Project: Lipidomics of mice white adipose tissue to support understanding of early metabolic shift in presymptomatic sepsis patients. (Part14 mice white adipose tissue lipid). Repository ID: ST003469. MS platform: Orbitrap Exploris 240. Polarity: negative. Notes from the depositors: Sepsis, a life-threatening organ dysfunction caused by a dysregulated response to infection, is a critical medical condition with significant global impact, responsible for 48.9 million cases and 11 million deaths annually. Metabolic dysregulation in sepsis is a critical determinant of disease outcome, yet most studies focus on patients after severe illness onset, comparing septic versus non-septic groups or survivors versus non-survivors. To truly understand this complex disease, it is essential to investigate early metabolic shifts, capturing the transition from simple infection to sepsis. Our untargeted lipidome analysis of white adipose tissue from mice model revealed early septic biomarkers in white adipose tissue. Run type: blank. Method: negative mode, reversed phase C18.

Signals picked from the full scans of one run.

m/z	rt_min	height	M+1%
746.137	5.47	2.6e4	-
384.875	5.48	2.8e4	-
309.895	5.48	2.8e4	-
517.834	5.48	2.4e4	-
355.855	5.49	3.0e4	-
686.773	5.49	2.9e4	-
628.806	5.49	2.7e4	-
693.790	5.49	2.5e4	-
820.064	5.49	2.5e4	-
259.897	5.49	2.4e4	-
569.846	5.49	2.3e4	-
385.892	5.50	2.9e4	-
208.837	5.50	2.5e4	-
328.880	5.50	2.4e4	-
223.899	5.52	3.2e4	-
316.948	5.52	3.2e4	-
660.824	5.53	2.9e4	-
303.913	5.53	2.8e4	-
492.832	5.53	2.7e4	-
227.495	5.53	2.6e4	-
774.808	5.53	2.5e4	-
227.932	5.54	2.5e4	-
637.768	5.54	2.3e4	-
342.825	5.56	3.2e4	-
390.873	5.56	2.9e4	-
463.114	5.57	2.5e4	-
1025.253	5.57	2.5e4	102
293.884	5.58	3.1e4	-
361.889	5.58	2.8e4	-
479.800	5.58	2.6e4	-
880.214	5.58	2.6e4	-
589.833	5.58	2.6e4	-
491.359	5.59	2.9e4	-
269.212	5.59	2.8e4	-
818.066	5.60	2.7e4	-
513.959	5.60	2.5e4	-
462.879	5.63	2.6e4	-
308.936	5.64	3.4e4	-
241.883	5.64	2.7e4	-
755.760	5.66	3.2e4	-
405.863	5.67	2.4e4	-
569.846	5.67	2.4e4	-
508.817	5.68	2.9e4	-
635.760	5.68	2.7e4	-
258.916	5.68	2.5e4	-
828.983	5.69	2.9e4	-
830.117	5.71	4.3e4	-
355.855	5.71	2.9e4	-
851.039	5.71	2.9e4	-
251.787	5.71	2.8e4	-
263.772	5.71	2.6e4	-
651.104	5.71	2.6e4	-
261.775	5.71	2.4e4	-
238.858	5.71	2.4e4	-
831.115	5.73	4.0e4	58
233.931	5.73	2.4e4	-
617.227	5.73	2.4e4	-
308.936	5.74	2.7e4	-
827.983	5.75	5.5e4	-
519.850	5.75	3.0e4	-
354.913	5.75	3.0e4	-
850.039	5.76	4.6e4	-
506.132	5.76	2.7e4	-
281.854	5.76	2.6e4	-
961.072	5.77	2.7e4	-
513.169	5.77	2.7e4	-
789.145	5.77	2.4e4	-
229.881	5.77	2.4e4	-
278.828	5.79	3.2e4	-
309.895	5.79	2.8e4	-
520.832	5.79	2.5e4	-
492.831	5.80	3.2e4	-
458.861	5.80	2.4e4	-
508.122	5.81	2.8e4	-
768.791	5.82	3.6e4	-
500.141	5.82	2.8e4	-
318.852	5.82	2.8e4	-
774.808	5.82	2.6e4	-
565.281	5.82	2.6e4	-
755.761	5.83	2.3e4	-
967.105	5.85	2.6e4	-
589.833	5.86	2.3e4	-
367.906	5.86	2.3e4	-
670.029	5.87	2.9e4	-
683.173	5.87	2.7e4	-
564.148	5.87	2.4e4	-
506.133	5.88	2.4e4	-
722.795	5.89	3.8e4	-
511.962	5.89	3.0e4	-
563.832	5.89	2.4e4	-
238.932	5.90	2.4e4	-
201.822	5.91	2.9e4	-
525.866	5.91	2.8e4	-
457.879	5.92	3.8e4	-
390.873	5.92	2.4e4	-
687.774	5.93	4.3e4	-
210.884	5.94	2.9e4	-
257.768	5.96	2.8e4	-
362.941	5.97	3.0e4	-
491.359	5.97	3.0e4	-
626.253	5.98	3.9e4	-
651.104	5.98	2.7e4	-
597.010	5.98	2.7e4	-
712.839	5.98	2.6e4	-
625.803	5.99	3.7e4	-
564.829	5.99	2.9e4	-
689.777	5.99	2.5e4	-
503.066	6.00	3.1e4	-
725.124	6.00	2.6e4	-
262.893	6.00	2.6e4	-
328.880	6.01	2.5e4	-
446.846	6.02	4.1e4	-
319.889	6.02	3.5e4	-
492.832	6.02	3.2e4	-
734.018	6.02	3.1e4	-
712.775	6.02	2.6e4	-
361.889	6.02	2.3e4	-
634.821	6.03	3.3e4	-
1027.253	6.03	2.6e4	-
463.114	6.04	2.8e4	-
569.846	6.05	2.6e4	-
693.791	6.07	2.7e4	-
732.177	6.08	3.2e4	-
800.142	6.08	2.4e4	-
755.761	6.10	3.2e4	-
251.787	6.10	2.8e4	-
213.871	6.11	3.9e4	-
589.833	6.11	2.8e4	-
445.085	6.11	2.7e4	-
238.858	6.11	2.6e4	-
598.007	6.11	2.5e4	-
462.879	6.11	2.3e4	-
976.133	6.12	5.0e4	-
560.820	6.12	4.0e4	-
278.828	6.12	3.4e4	-
227.492	6.12	2.8e4	-
566.774	6.12	2.7e4	-
564.829	6.12	2.6e4	-
204.980	6.12	2.5e4	-
544.184	6.12	2.4e4	-
1025.254	6.12	2.4e4	-
977.134	6.13	5.5e4	97
299.919	6.13	2.6e4	-
867.187	6.14	4.1e4	57
306.919	6.14	3.3e4	-
342.824	6.14	2.8e4	-
511.962	6.14	2.6e4	-
683.172	6.14	2.6e4	-
309.870	6.14	2.4e4	-
836.778	6.15	2.8e4	-
586.977	6.15	2.4e4	-
525.866	6.15	2.4e4	-
992.052	6.16	5.7e4	76
628.806	6.17	3.2e4	-
617.226	6.17	3.2e4	-
635.759	6.17	2.8e4	-
693.790	6.17	2.8e4	-
479.800	6.17	2.5e4	-
411.881	6.17	2.4e4	-
447.923	6.17	2.4e4	-
492.832	6.19	2.8e4	-
591.985	6.19	2.5e4	-
210.884	6.20	2.9e4	-
774.808	6.20	2.7e4	-
355.855	6.20	2.5e4	-
734.018	6.22	3.4e4	-
631.818	6.22	2.6e4	-
616.839	6.22	2.4e4	-
696.794	6.22	2.4e4	-
660.825	6.23	2.6e4	-
621.788	6.24	3.7e4	-
634.761	6.24	3.2e4	-
343.910	6.25	4.0e4	-
405.863	6.25	2.9e4	-
622.856	6.25	2.9e4	-
800.142	6.25	2.7e4	-
275.879	6.26	2.8e4	-
258.916	6.26	2.6e4	-
293.884	6.27	2.7e4	-
390.873	6.29	2.7e4	-
809.038	6.30	3.7e4	-
277.821	6.30	3.4e4	-
722.794	6.30	3.2e4	-
670.029	6.31	2.8e4	-
544.184	6.32	2.6e4	-
272.959	6.33	3.0e4	-
203.060	6.33	2.8e4	-
381.859	6.33	2.6e4	-
680.757	6.34	3.7e4	-
506.132	6.35	2.7e4	-
517.834	6.36	2.5e4	-
712.775	6.38	2.5e4	-
281.854	6.38	2.4e4	-
641.777	6.40	2.4e4	-
683.172	6.41	2.9e4	71
238.873	6.41	2.3e4	-
439.888	6.42	3.7e4	-
308.936	6.42	2.7e4	-
808.038	6.44	5.6e4	-
443.831	6.44	3.3e4	-
